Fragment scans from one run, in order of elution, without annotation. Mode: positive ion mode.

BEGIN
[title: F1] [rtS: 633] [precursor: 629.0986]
m/e          rel_int
175.070      26
249.065      23
250.867      28
286.888      34
313.201      26
331.210      25
438.786      25
447.296      26
629.097      999
END

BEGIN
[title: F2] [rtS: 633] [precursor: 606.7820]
m/e          rel_int
99.077       415
115.075      371
117.090      999
155.078      224
157.125      677
175.133      749
233.177      561
261.105      219
447.292      252
505.328      214
563.374      273
604.424      196
END

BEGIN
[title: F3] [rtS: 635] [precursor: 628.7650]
m/e          rel_int
115.076      9
154.057      9
155.074      9
174.072      15
175.134      11
232.115      18
233.113      12
233.175      11
249.049      10
286.884      15
290.157      10
307.107      9
313.202      11
380.247      11
380.750      11
389.259      16
409.268      24
447.296      17
467.820      10
496.333      11
503.323      12
525.350      9
563.383      14
621.424      20
628.763      999
END

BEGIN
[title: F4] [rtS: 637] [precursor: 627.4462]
m/e          rel_int
155.077      96
174.070      144
175.136      85
186.125      95
203.094      187
232.114      215
249.063      78
261.137      102
371.245      148
380.255      77
380.750      98
389.250      91
409.271      122
438.294      173
438.797      109
447.290      109
467.311      129
467.811      80
496.335      77
505.339      110
525.354      76
542.021      90
563.379      125
621.417      149
624.039      999
624.377      114
625.045      199
625.315      85
END

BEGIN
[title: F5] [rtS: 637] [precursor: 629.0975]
m/e          rel_int
117.092      11
155.078      10
174.066      9
203.091      13
204.093      8
232.112      13
249.065      8
262.132      8
286.884      8
313.202      10
331.207      13
351.238      10
380.239      10
380.748      16
389.254      21
408.263      8
409.271      10
438.288      10
445.280      10
447.294      23
467.309      11
496.340      8
505.338      17
525.358      12
563.369      13
621.419      17
622.426      8
629.099      999
END

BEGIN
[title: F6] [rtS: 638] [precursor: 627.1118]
m/e          rel_int
99.082       61
117.091      67
155.080      105
174.074      181
203.095      100
232.114      81
249.062      77
261.137      75
313.205      94
371.239      71
389.253      162
409.264      63
409.766      70
438.290      80
438.790      91
447.297      143
448.293      67
467.313      150
496.329      61
505.340      110
542.007      66
563.369      107
621.425      118
622.431      62
623.031      116
624.038      999
624.389      65
625.036      110
END

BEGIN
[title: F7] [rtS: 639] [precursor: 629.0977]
m/e          rel_int
117.091      12
174.070      15
175.068      6
175.134      11
203.094      13
207.015      6
232.113      6
233.111      7
249.066      11
313.201      7
365.149      6
371.242      8
380.249      15
380.752      8
389.249      15
409.267      10
409.771      6
438.294      14
438.794      10
447.294      27
467.312      11
496.339      9
505.340      16
525.357      8
563.381      17
621.423      16
622.433      7
629.098      999
END

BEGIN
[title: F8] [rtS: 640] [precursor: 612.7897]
m/e          rel_int
79.065       126
87.045       321
99.080       320
108.087      999
115.075      435
117.091      775
137.107      526
157.124      659
166.127      306
175.133      646
186.123      193
195.151      107
233.176      334
291.216      150
331.211      169
371.244      221
389.254      554
390.254      155
429.284      228
447.296      694
448.296      126
487.329      75
505.335      520
506.344      105
563.377      457
564.377      112
609.752      85
610.077      75
END

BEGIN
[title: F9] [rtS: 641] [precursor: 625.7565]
m/e          rel_int
389.252      40
455.991      48
475.998      40
477.990      57
540.010      127
541.011      73
558.020      43
622.033      841
623.036      999
624.039      174
END

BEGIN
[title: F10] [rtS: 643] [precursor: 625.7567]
m/e          rel_int
475.998      40
477.991      64
540.009      147
541.011      86
558.021      57
622.033      936
623.036      999
624.038      181
END

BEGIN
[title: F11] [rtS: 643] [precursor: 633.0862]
m/e          rel_int
115.077      45
157.122      41
175.132      47
203.097      50
250.865      50
252.859      59
270.870      42
286.885      90
288.882      56
447.300      54
505.336      64
563.377      53
621.421      62
629.100      159
629.435      999
629.766      899
630.100      462
630.434      120
END

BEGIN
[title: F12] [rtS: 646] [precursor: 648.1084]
m/e          rel_int
337.107      798
338.109      79
648.111      999
END

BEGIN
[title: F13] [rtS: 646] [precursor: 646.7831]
m/e          rel_int
174.067      98
175.128      79
232.115      86
337.108      999
380.241      91
389.250      136
409.274      116
447.294      89
END

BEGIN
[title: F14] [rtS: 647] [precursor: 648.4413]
m/e          rel_int
117.092      24
175.072      16
175.135      19
233.111      17
249.067      17
337.107      359
338.109      54
380.250      20
389.253      23
409.276      23
438.289      41
438.796      15
445.280      25
447.296      22
496.330      26
497.320      16
505.338      24
539.288      17
563.377      22
621.418      16
648.446      999
END

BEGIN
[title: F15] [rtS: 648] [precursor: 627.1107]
m/e          rel_int
87.044       77
99.079       49
115.079      46
117.092      218
155.079      68
157.123      73
174.074      80
175.133      70
232.109      73
389.252      64
415.983      49
438.295      50
447.296      64
541.018      66
542.018      69
560.022      57
563.385      49
623.032      129
623.397      53
624.037      999
624.383      66
625.038      193
625.319      40
END

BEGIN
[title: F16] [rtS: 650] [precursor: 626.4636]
m/e          rel_int
541.009      95
623.037      999
624.037      251
END

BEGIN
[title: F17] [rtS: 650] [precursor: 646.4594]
m/e          rel_int
117.093      178
155.079      191
174.072      286
175.070      302
175.129      196
203.094      185
204.092      162
232.115      296
233.110      238
261.133      327
313.198      241
337.108      999
351.228      185
371.241      251
380.248      214
389.251      403
409.270      369
438.284      247
447.299      545
467.311      314
496.828      152
505.337      479
554.880      200
563.386      332
564.381      226
583.389      162
621.430      402
622.418      175
END

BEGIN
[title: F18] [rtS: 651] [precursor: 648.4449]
m/e          rel_int
117.092      11
175.134      8
203.093      11
232.109      8
233.174      10
313.198      11
337.107      98
338.115      14
351.224      8
380.243      9
389.250      15
390.257      8
409.270      14
409.770      7
438.292      15
447.295      23
448.305      10
467.310      16
496.333      12
496.840      12
505.338      15
525.352      10
525.853      8
554.373      7
554.875      7
563.381      17
621.424      16
648.445      999
END

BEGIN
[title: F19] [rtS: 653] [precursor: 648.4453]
m/e          rel_int
117.090      10
186.124      9
232.116      10
313.203      10
331.207      9
337.106      77
338.110      11
351.228      15
371.245      8
380.253      8
389.258      21
409.272      12
409.773      11
429.282      8
438.293      21
438.791      9
447.295      35
467.310      17
467.811      8
496.332      10
496.834      8
505.339      17
525.345      8
563.381      21
564.380      9
621.416      20
622.422      8
648.445      999
END

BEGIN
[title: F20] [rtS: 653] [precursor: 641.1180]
m/e          rel_int
117.090      350
157.106      299
175.133      275
186.125      284
313.199      322
342.221      228
351.228      394
351.729      197
371.244      260
380.247      823
380.750      260
389.253      741
409.268      999
409.773      287
438.289      954
438.789      365
447.296      959
448.298      202
467.311      924
467.812      487
468.318      223
496.334      529
505.341      536
525.353      435
525.854      206
563.378      278
621.421      456
638.090      191
END

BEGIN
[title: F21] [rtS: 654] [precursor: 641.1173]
m/e          rel_int
117.092      392
157.103      206
175.135      274
186.124      261
233.178      200
313.200      335
331.210      212
342.221      231
351.228      364
371.241      309
380.246      556
380.748      353
389.253      867
409.269      700
409.770      439
438.289      999
438.790      385
447.294      559
467.311      703
467.815      370
496.331      528
496.833      317
505.340      462
525.352      369
554.374      277
554.876      236
563.380      352
621.425      307
END

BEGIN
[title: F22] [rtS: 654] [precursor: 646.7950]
m/e          rel_int
117.091      196
174.073      248
175.134      211
203.093      245
204.090      184
261.136      247
313.201      219
331.210      167
337.107      999
351.222      256
380.248      341
389.254      381
400.262      166
409.269      506
409.765      165
438.289      465
438.792      165
447.295      404
448.301      187
467.313      418
467.813      172
496.331      223
505.336      494
506.347      286
525.359      242
563.378      422
621.422      537
622.422      180
END

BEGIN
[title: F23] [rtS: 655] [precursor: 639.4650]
m/e          rel_int
117.091      407
157.104      179
175.134      300
233.176      241
313.203      261
331.210      198
342.222      195
351.229      287
371.243      325
380.248      564
380.748      193
389.253      741
409.270      937
409.768      251
438.292      864
438.793      370
447.293      999
467.312      856
467.813      423
496.330      545
496.837      315
505.335      468
525.350      358
525.859      219
545.371      188
554.377      337
563.380      284
621.422      308
END

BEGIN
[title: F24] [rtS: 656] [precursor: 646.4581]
m/e          rel_int
117.091      244
157.103      310
174.071      356
175.137      279
186.120      308
203.094      405
204.095      253
232.113      268
233.173      305
261.135      244
337.106      694
380.246      381
389.255      486
408.263      271
409.263      524
409.773      301
438.288      583
447.291      877
467.311      681
467.817      567
496.327      709
496.829      324
505.337      999
506.335      293
525.355      327
563.383      704
564.380      288
621.421      794
END

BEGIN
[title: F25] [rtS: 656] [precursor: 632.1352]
m/e          rel_int
87.044       184
99.081       274
108.086      999
115.076      248
117.090      402
137.107      277
157.122      342
166.129      108
175.133      348
195.151      95
233.175      211
286.886      169
288.880      107
291.217      152
331.212      194
371.242      86
387.236      140
389.254      346
429.288      135
447.294      379
448.302      100
505.336      343
563.380      161
564.381      98
621.417      278
622.426      102
629.097      135
629.435      87
END

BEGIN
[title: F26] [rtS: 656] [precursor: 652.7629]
m/e          rel_int
174.071      75
203.092      43
247.048      53
337.107      999
338.111      179
423.192      40
447.290      67
563.373      78
621.416      74
648.774      84
649.113      411
649.447      539
649.781      209
650.123      52
END

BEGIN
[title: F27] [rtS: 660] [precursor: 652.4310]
m/e          rel_int
174.072      50
337.105      868
338.111      210
447.300      46
539.274      41
563.378      57
621.421      51
648.442      101
648.779      841
649.113      999
649.446      531
649.785      88
END

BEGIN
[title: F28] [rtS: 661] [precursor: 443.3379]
m/e          rel_int
133.975      49
315.093      63
389.172      54
399.246      53
441.324      96
443.337      999
END

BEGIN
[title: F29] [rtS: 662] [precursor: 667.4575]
m/e          rel_int
115.077      28
186.126      19
290.148      22
351.228      26
380.252      25
380.750      18
389.253      26
409.272      30
409.772      22
438.296      68
447.293      49
467.304      33
495.838      18
496.328      31
505.336      33
525.356      21
554.367      23
563.380      31
621.425      23
664.472      25
665.956      18
667.458      999
END

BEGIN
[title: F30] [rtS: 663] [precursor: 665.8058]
m/e          rel_int
115.076      236
117.093      339
155.071      250
174.072      407
175.132      313
232.116      381
290.160      344
325.204      285
351.227      410
380.752      279
389.247      299
409.266      788
438.288      749
447.295      609
448.296      230
467.307      256
467.815      242
468.314      268
496.337      265
496.835      373
503.316      268
563.374      413
619.415      233
621.434      288
663.468      999
END

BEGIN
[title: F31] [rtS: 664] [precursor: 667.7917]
m/e          rel_int
117.094      14
203.097      19
215.144      11
342.222      15
351.231      14
365.135      14
380.248      33
389.259      17
409.269      30
409.780      12
438.294      15
438.792      16
447.296      30
448.301      11
467.311      31
496.336      26
505.334      32
506.348      14
525.364      23
554.374      11
563.381      15
564.385      16
574.398      11
621.424      20
622.419      11
665.952      11
666.214      15
667.794      999
END

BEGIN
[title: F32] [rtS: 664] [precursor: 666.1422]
m/e          rel_int
117.091      999
155.079      274
157.104      324
174.072      693
175.134      366
186.125      535
203.088      366
261.141      281
290.155      405
331.211      433
342.213      306
379.239      274
380.249      580
389.251      964
409.270      626
409.769      447
438.291      700
447.291      654
467.307      883
467.808      630
496.337      443
496.844      387
505.325      693
525.348      475
564.385      450
583.404      310
621.425      746
663.474      408
END

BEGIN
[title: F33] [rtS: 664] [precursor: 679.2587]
m/e          rel_int
337.107      452
338.110      109
365.138      999
366.139      245
677.412      106
END

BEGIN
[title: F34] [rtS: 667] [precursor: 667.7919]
m/e          rel_int
117.091      22
157.103      8
175.132      11
186.126      10
203.098      11
232.114      8
351.227      12
371.242      11
380.248      13
389.259      15
409.268      31
409.771      13
429.289      10
438.288      19
438.792      11
447.295      46
448.302      10
467.313      17
467.814      12
496.330      13
496.835      9
505.338      32
525.348      22
525.849      12
554.376      12
563.377      32
621.422      23
667.792      999
END

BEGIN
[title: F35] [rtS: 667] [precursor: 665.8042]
m/e          rel_int
99.082       456
117.091      371
174.072      797
175.132      343
186.126      495
203.094      328
204.092      359
215.146      361
232.113      396
313.200      475
351.226      446
380.248      960
389.255      908
409.268      999
438.291      642
447.298      568
466.304      382
467.312      595
467.812      687
496.334      615
496.837      345
505.335      739
525.359      314
554.374      388
563.378      714
583.389      384
621.422      987
663.468      491
END

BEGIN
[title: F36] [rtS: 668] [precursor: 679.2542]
m/e          rel_int
337.108      578
338.109      87
339.108      43
365.138      999
366.144      271
677.410      100
END

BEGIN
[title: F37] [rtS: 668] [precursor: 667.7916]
m/e          rel_int
117.090      10
157.121      10
175.135      14
186.124      12
203.093      10
232.113      10
313.198      13
351.231      10
371.240      12
380.246      28
380.748      10
389.255      27
409.271      26
409.772      22
438.284      22
438.787      14
447.296      35
467.311      22
467.815      16
487.324      11
496.329      24
496.835      10
505.338      22
525.351      13
525.852      10
563.386      23
621.418      22
667.791      999
END

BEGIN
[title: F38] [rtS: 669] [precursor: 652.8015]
m/e          rel_int
87.045       97
99.081       88
108.087      303
115.076      68
117.092      225
137.108      239
157.102      64
157.122      135
166.129      86
175.133      197
195.145      95
215.147      42
233.173      91
291.216      58
337.106      999
338.106      125
339.113      46
371.245      44
389.252      158
447.297      154
448.299      68
487.329      48
505.337      121
506.345      63
563.380      88
621.421      85
END

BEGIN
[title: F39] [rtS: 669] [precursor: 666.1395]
m/e          rel_int
117.091      604
157.102      271
174.072      265
175.135      339
232.117      462
261.135      265
313.198      398
331.212      304
351.227      342
371.245      344
380.246      807
380.748      309
389.252      975
409.268      801
438.290      999
438.791      413
447.296      947
467.307      674
467.807      539
496.333      577
496.830      340
505.338      718
525.349      497
554.373      347
563.383      772
621.422      745
663.466      354
664.466      318
END

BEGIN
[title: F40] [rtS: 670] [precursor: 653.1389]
m/e          rel_int
79.065       46
81.032       45
87.046       59
99.081       168
108.086      436
115.074      89
117.092      205
137.107      131
157.122      125
166.126      119
175.134      192
186.124      100
195.147      56
233.175      153
291.215      49
313.201      60
331.206      51
337.107      999
338.108      254
371.239      48
389.258      114
429.281      56
447.293      138
505.336      160
506.341      44
563.380      134
621.425      107
622.426      62
END

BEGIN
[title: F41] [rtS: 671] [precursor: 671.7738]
m/e          rel_int
307.102      43
447.289      40
621.421      67
667.793      154
668.126      999
668.460      917
668.795      376
669.127      125
END

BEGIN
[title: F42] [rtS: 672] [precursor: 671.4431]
m/e          rel_int
667.458      71
667.791      754
668.128      999
668.458      639
668.794      241
669.125      63
END

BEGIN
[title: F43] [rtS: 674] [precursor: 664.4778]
m/e          rel_int
117.091      507
175.134      440
186.123      269
203.093      344
331.212      237
351.230      315
351.724      216
380.244      565
389.252      623
390.256      191
409.272      504
409.774      407
438.292      806
438.793      376
447.297      999
467.313      771
467.810      398
496.331      561
496.836      400
497.333      297
505.339      545
525.350      269
525.850      214
554.376      272
554.875      261
563.381      647
621.426      532
622.428      246
END

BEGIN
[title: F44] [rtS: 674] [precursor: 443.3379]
m/e          rel_int
179.072      58
352.681      226
353.179      92
353.675      147
354.179      53
354.682      79
441.321      58
443.338      999
END

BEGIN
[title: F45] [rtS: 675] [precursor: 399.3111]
m/e          rel_int
115.963      58
133.975      44
147.119      53
248.070      36
352.675      102
353.183      80
399.310      999
END

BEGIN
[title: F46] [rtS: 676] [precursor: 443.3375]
m/e          rel_int
264.101      66
352.681      645
353.184      239
353.677      290
354.185      117
354.685      44
389.175      45
441.322      103
443.338      999
END

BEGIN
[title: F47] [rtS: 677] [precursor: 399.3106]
m/e          rel_int
264.102      64
325.652      54
344.667      51
352.680      153
353.676      56
399.310      999
END

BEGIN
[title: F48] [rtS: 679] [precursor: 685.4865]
m/e          rel_int
117.092      367
186.126      509
232.115      363
233.173      464
337.107      355
380.245      307
389.254      606
409.267      744
438.290      355
447.299      389
467.312      789
496.335      999
496.843      378
505.334      486
525.349      763
554.362      284
554.883      296
563.380      494
583.385      296
603.404      378
619.405      326
621.425      565
677.464      352
679.467      389
680.462      292
END

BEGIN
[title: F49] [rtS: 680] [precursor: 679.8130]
m/e          rel_int
115.074      56
175.134      83
313.197      44
337.105      420
338.116      57
351.223      46
365.138      999
366.143      206
380.251      117
389.254      61
409.267      85
437.278      58
438.288      108
447.293      98
466.301      65
467.310      116
496.331      68
496.829      42
505.337      69
525.353      56
563.384      42
574.393      45
621.429      52
676.786      172
677.127      141
677.407      95
677.456      118
677.798      54
END

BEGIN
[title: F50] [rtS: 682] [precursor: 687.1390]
m/e          rel_int
117.092      10
157.104      10
174.074      10
175.134      15
244.165      10
322.706      10
351.227      11
371.249      10
380.250      23
389.251      23
409.268      32
409.768      9
438.291      34
438.792      16
447.294      30
467.311      28
467.819      15
496.333      21
496.835      20
505.342      18
506.340      11
525.358      14
554.372      20
563.383      16
612.428      11
621.421      21
679.466      28
687.138      999
END

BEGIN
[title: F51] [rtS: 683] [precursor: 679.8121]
m/e          rel_int
117.091      94
175.135      64
186.123      71
337.107      411
338.107      102
351.226      89
365.137      999
366.143      203
371.244      82
380.246      126
389.249      122
409.267      161
409.774      67
438.288      167
438.792      108
447.294      180
448.297      61
467.307      158
496.330      118
496.831      110
505.335      94
525.346      59
554.378      67
563.382      69
621.418      57
676.793      78
677.123      91
677.452      136
END

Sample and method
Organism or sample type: Homo sapiens
MS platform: maXis
Study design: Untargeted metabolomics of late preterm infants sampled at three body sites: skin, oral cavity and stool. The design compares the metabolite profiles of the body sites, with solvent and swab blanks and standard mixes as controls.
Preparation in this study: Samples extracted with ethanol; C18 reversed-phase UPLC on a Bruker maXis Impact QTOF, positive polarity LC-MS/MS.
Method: C18 RP-UPLC maXis Impact positive mode
Clinical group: healthy late preterm infant
Material: skin swab
